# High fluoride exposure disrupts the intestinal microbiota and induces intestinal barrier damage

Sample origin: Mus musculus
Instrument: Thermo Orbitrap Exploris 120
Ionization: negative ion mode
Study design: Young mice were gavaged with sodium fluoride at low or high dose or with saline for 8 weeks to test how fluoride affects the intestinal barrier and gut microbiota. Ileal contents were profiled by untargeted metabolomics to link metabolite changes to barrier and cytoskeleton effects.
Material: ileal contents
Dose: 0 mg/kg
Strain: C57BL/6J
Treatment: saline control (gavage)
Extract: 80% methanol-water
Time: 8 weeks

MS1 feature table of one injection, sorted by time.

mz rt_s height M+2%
288.1560 187 1.3e6 -
324.0224 187 8.8e5 -
204.0299 187 8.6e5 -
158.0819 187 5.0e5 -
284.1611 187 4.8e5 -
181.0503 187 1.8e6 -
235.1084 187 1.2e6 -
284.1247 187 7.2e5 -
321.0644 187 4.4e5 -
343.9622 188 8.3e5 -
779.2346 188 5.7e5 -
404.0747 188 4.6e5 31
368.0980 188 2.5e6 -
345.0753 188 6.6e5 -
411.1261 188 2.4e6 -
291.0981 188 1.8e6 -
712.3149 188 5.7e5 -
278.1141 188 5.1e5 -
89.0242 189 3.1e6 -
361.1429 189 1.3e6 -
188.9860 189 1.0e6 -
274.0385 189 6.9e5 -
241.1190 189 1.3e6 -
128.0351 189 1.2e6 -
359.0537 189 8.4e5 -
281.1114 189 8.0e5 -
281.0805 189 7.4e5 -
346.1612 189 7.3e5 -
645.3091 189 7.2e5 16
322.1249 189 7.0e5 -
357.0960 189 6.0e5 -
225.0763 189 5.5e5 -
295.1060 189 4.5e5 46
328.1508 189 7.7e5 -
573.1848 189 4.8e5 -
224.0561 190 2.1e6 -
524.1482 190 1.3e6 8
492.0744 190 1.2e6 11
329.0298 190 7.1e5 -
279.0982 191 2.3e6 -
261.0875 191 8.1e5 -
395.1552 191 6.1e5 -
232.0823 191 5.8e5 -
284.1610 191 2.2e6 -
222.0768 191 5.6e5 -
417.1980 191 4.8e5 -
284.1247 191 7.4e5 -
286.0022 191 6.4e5 -
351.1195 191 5.1e5 -
158.0819 192 1.1e6 -
229.1554 192 1.0e6 -
335.1343 192 5.3e5 13
232.1088 192 5.2e5 -
162.8387 192 4.6e5 -
75.0086 192 1.3e6 -
463.1492 193 1.6e6 -
189.0765 193 5.1e5 -
381.1150 193 2.6e6 10
258.9913 193 1.5e6 6
142.0507 193 6.3e5 -
413.2032 193 5.0e5 -
148.0435 193 4.9e5 -
253.0496 193 4.6e5 -
350.1351 193 4.4e5 -
427.0810 193 9.2e5 -
410.0689 193 4.8e5 -
269.1502 194 6.5e5 -
303.0617 194 3.5e6 -
188.0350 194 2.3e6 -
241.1077 194 1.6e6 -
395.1549 194 8.6e5 -
389.1457 194 6.0e5 -
181.0502 194 5.7e5 -
297.0546 194 4.9e5 -
360.1767 194 1.5e6 -
317.1250 194 9.2e5 -
342.1661 194 9.2e5 -
309.0545 194 7.0e5 -
227.9968 195 6.0e5 -
216.0874 195 1.4e6 -
261.1240 195 3.2e6 -
203.0920 195 5.1e5 -
160.8417 195 4.8e5 -
248.0594 196 4.6e5 -
369.1772 196 2.7e6 -
433.1133 196 1.9e6 5
428.2144 196 1.0e6 -
263.0670 196 4.6e5 -
341.1822 196 2.8e6 2
388.1716 196 2.6e6 3
714.3056 196 6.4e5 -
985.3029 196 5.8e5 18
500.2354 196 5.2e5 -
563.1611 197 3.4e6 6
87.0086 197 1.5e6 -
260.1499 197 9.0e5 -
600.2627 197 2.4e6 8
587.2352 197 2.0e6 7
284.1611 197 1.4e6 -
275.1034 197 4.5e5 -
